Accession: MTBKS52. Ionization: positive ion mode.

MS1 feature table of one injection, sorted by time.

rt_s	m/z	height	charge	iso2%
1069	376.793	4.1e1	-	-
1070	422.794	5.5e1	-	-
1070	566.701	4.5e1	-	-
1070	109.965	3.6e1	-	-
1070	110.973	2.3e1	-	-
1070	165.983	6.5e1	-	-
1070	259.877	5.8e1	-	-
1070	126.963	5.3e1	-	-
1070	246.865	4.7e1	-	-
1070	178.988	4.0e1	-	-
1071	140.955	5.5e1	-	-
1071	114.968	5.0e1	-	-
1071	158.001	3.4e1	-	-
1071	155.973	2.2e1	-	-
1072	110.518	3.3e1	-	-
1072	358.808	5.7e1	-	-
1072	370.828	4.3e1	-	-
1073	239.888	6.5e1	-	-
1073	313.814	2.9e1	-	-
1073	163.987	2.6e1	-	-
1073	174.954	6.6e1	-	-
1073	133.926	4.0e1	-	-
1073	360.800	1.3e1	-	-
1073	452.767	1.0e1	-	-
1074	270.889	6.4e1	-	-
1074	139.991	2.3e1	-	-
1074	171.989	5.7e1	-	-
1074	392.792	1.3e1	-	-
1075	270.883	6.5e1	-	-
1075	163.991	2.6e1	-	-
1075	127.968	1.9e1	-	-
1075	109.018	1.7e1	-	-
1075	453.781	5.2e1	-	-
1075	256.886	3.9e1	-	-
1075	117.935	3.4e1	-	-
1075	217.865	1.8e1	-	-
1076	139.963	6.4e1	-	-
1076	408.782	5.4e1	-	-
1076	287.884	4.6e1	-	-
1076	263.861	3.3e1	-	-
1077	103.958	1.8e1	-	-
1077	191.926	2.0e1	-	-
1077	134.474	1.6e1	-	-
1077	451.762	1.5e1	-	-
1077	269.891	1.1e1	-	-
1078	309.842	2.9e1	-	-
1078	127.451	2.3e1	-	-
1078	153.987	1.6e1	-	-
1078	122.962	1.4e1	-	-
1078	210.924	5.9e1	-	-
1078	414.741	5.4e1	-	-
1078	185.959	4.7e1	-	-
1078	146.973	3.0e1	-	-
1078	426.841	2.3e1	-	-
1078	383.821	1.7e1	-	-
1078	148.471	1.5e1	-	-
1078	117.956	1.5e1	-	-
1078	426.736	1.0e1	-	-
1078	124.952	9.6e0	-	-
1079	136.459	1.7e1	-	-
1079	195.921	1.7e1	-	-
1079	223.985	1.6e1	-	-
1079	338.839	6.3e1	-	-
1079	171.989	5.4e1	-	-
1079	200.996	1.0e1	-	-
1080	422.764	1.7e1	-	-
1080	225.893	1.6e1	-	-
1080	232.945	1.4e1	-	-
1080	185.915	2.9e1	-	-
1080	339.832	1.7e1	-	-
1080	533.666	1.1e1	-	-
1080	535.711	9.1e0	-	-
1081	241.884	3.9e1	-	-
1081	133.971	2.9e1	-	-
1081	105.958	1.2e1	-	-
1081	133.926	9.1e0	-	-
1081	293.847	4.1e1	-	-
1081	276.893	1.4e1	-	-
1081	140.948	1.3e1	-	-
1082	194.923	1.6e1	-	-
1082	261.901	1.4e1	-	-
1082	144.935	1.3e1	-	-
1082	173.951	1.2e1	-	-
1082	386.832	4.4e1	-	-
1082	455.762	3.9e1	-	-
1082	134.474	2.3e1	-	-
1083	171.995	4.8e1	-	-
1083	311.848	2.1e1	-	-
1083	148.462	1.4e1	-	-
1083	410.767	3.5e1	-	-
1083	408.777	2.7e1	-	-
1083	309.839	2.1e1	-	-
1083	195.915	2.0e1	-	-
1083	127.453	1.5e1	-	-
1083	381.801	1.2e1	-	-
1083	335.874	1.1e1	-	-
1083	122.966	1.0e1	-	-
1083	700.536	9.1e0	-	-
1084	143.958	4.1e1	-	-
1084	125.965	1.2e1	-	-
